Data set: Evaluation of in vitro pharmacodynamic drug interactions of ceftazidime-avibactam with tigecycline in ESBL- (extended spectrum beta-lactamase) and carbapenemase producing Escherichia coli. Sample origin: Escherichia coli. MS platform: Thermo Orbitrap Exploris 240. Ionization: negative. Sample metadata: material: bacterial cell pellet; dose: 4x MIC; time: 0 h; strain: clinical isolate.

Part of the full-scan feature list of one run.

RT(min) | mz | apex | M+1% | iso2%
0.77 | 509.458 | 4.5e5 | 39 | -
0.77 | 397.227 | 4.0e5 | - | -
0.77 | 461.294 | 3.9e5 | - | -
0.77 | 349.206 | 3.1e5 | - | -
0.77 | 628.469 | 2.9e5 | - | -
0.77 | 345.229 | 2.7e5 | - | -
0.77 | 441.253 | 2.4e5 | - | -
0.77 | 355.286 | 2.2e5 | - | -
0.77 | 313.275 | 2.2e5 | - | -
0.77 | 417.251 | 2.2e5 | - | -
0.77 | 199.134 | 2.0e5 | - | -
0.77 | 301.238 | 1.9e5 | - | -
0.77 | 397.333 | 1.8e5 | - | -
0.77 | 361.224 | 1.8e5 | - | -
0.77 | 183.011 | 1.7e5 | - | -
0.78 | 195.078 | 3.4e5 | - | -
0.78 | 171.103 | 3.2e5 | - | -
0.78 | 275.223 | 2.9e5 | - | -
0.78 | 169.087 | 2.6e5 | - | -
0.78 | 361.187 | 2.2e5 | - | -
0.78 | 340.294 | 1.7e5 | - | -
0.78 | 347.208 | 1.6e5 | - | -
0.78 | 375.203 | 1.4e5 | - | -
0.78 | 371.281 | 1.4e5 | - | -
0.79 | 291.200 | 1.7e6 | 22 | -
0.79 | 106.041 | 1.3e6 | - | -
0.79 | 83.058 | 1.2e6 | - | -
0.79 | 83.025 | 6.9e5 | - | -
0.79 | 323.169 | 2.5e5 | - | -
0.79 | 197.118 | 2.4e5 | - | -
0.79 | 313.302 | 2.1e5 | - | -
0.79 | 329.233 | 1.8e5 | - | -
0.79 | 411.348 | 1.6e5 | - | -
0.79 | 357.192 | 1.4e5 | - | -
0.79 | 401.255 | 1.3e5 | - | -
0.80 | 743.487 | 1.4e6 | 38 | -
0.80 | 771.517 | 1.4e6 | 48 | -
0.80 | 277.185 | 9.3e5 | - | -
0.80 | 201.014 | 4.0e5 | - | -
0.80 | 79.720 | 2.3e5 | - | -
0.80 | 283.155 | 2.2e5 | - | -
0.80 | 251.129 | 2.1e5 | - | -
0.80 | 759.482 | 2.0e5 | 69 | -
0.80 | 275.202 | 1.7e5 | - | -
0.80 | 97.066 | 1.7e5 | - | -
0.80 | 317.197 | 1.7e5 | - | -
0.81 | 82.834 | 1.0e6 | - | -
0.81 | 761.533 | 9.7e5 | 37 | -
0.81 | 251.202 | 8.9e5 | - | -
0.81 | 759.517 | 8.3e5 | 43 | -
0.81 | 731.486 | 7.2e5 | 40 | -
0.81 | 705.471 | 7.2e5 | 34 | -
0.81 | 80.055 | 6.9e5 | - | -
0.81 | 249.186 | 6.3e5 | - | -
0.81 | 211.170 | 5.5e5 | - | -
0.81 | 707.486 | 4.6e5 | 48 | -
0.81 | 689.440 | 4.4e5 | 46 | -
0.81 | 83.170 | 3.8e5 | - | -
0.81 | 85.949 | 3.8e5 | - | -
0.81 | 769.502 | 2.8e5 | - | -
0.81 | 741.470 | 2.2e5 | - | -
0.81 | 369.301 | 2.1e5 | - | -
0.81 | 719.749 | 1.6e5 | - | -
0.81 | 315.145 | 1.5e5 | - | -
0.83 | 735.481 | 1.6e6 | 38 | -
0.83 | 789.528 | 1.5e6 | 39 | -
0.83 | 761.497 | 1.5e6 | 47 | -
0.83 | 239.129 | 1.1e6 | 14 | -
0.83 | 663.424 | 7.8e5 | 47 | -
0.83 | 283.228 | 4.2e5 | - | -
0.83 | 715.455 | 3.9e5 | - | -
0.83 | 79.943 | 3.4e5 | - | -
0.83 | 301.166 | 3.1e5 | - | -
0.83 | 82.946 | 3.0e5 | - | -
0.83 | 247.170 | 2.8e5 | - | -
0.83 | 285.244 | 2.3e5 | - | -
0.83 | 309.153 | 2.0e5 | - | -
0.83 | 637.408 | 1.9e5 | - | -
0.83 | 247.192 | 1.8e5 | - | -
0.83 | 303.181 | 1.5e5 | - | -
0.83 | 76.829 | 1.5e5 | - | -
0.83 | 149.061 | 1.5e5 | - | -
0.83 | 86.061 | 1.4e5 | - | -
0.83 | 285.134 | 1.4e5 | - | -
0.83 | 245.139 | 9.4e4 | - | -
0.84 | 763.513 | 1.4e6 | 52 | 14
0.84 | 255.197 | 1.1e6 | - | -
0.84 | 299.259 | 9.5e5 | 22 | -
0.84 | 295.228 | 7.0e5 | - | -
0.84 | 277.181 | 4.5e5 | - | -
0.84 | 195.139 | 3.7e5 | - | -
0.84 | 223.170 | 3.3e5 | - | -
0.84 | 99.045 | 2.9e5 | - | -
0.84 | 707.450 | 2.0e5 | - | -
0.84 | 257.140 | 1.8e5 | - | -
0.84 | 645.450 | 1.8e5 | - | -
0.84 | 287.187 | 1.7e5 | - | -
0.84 | 347.172 | 1.6e5 | - | -
0.84 | 679.455 | 1.5e5 | - | -
0.85 | 271.228 | 1.4e6 | 15 | -
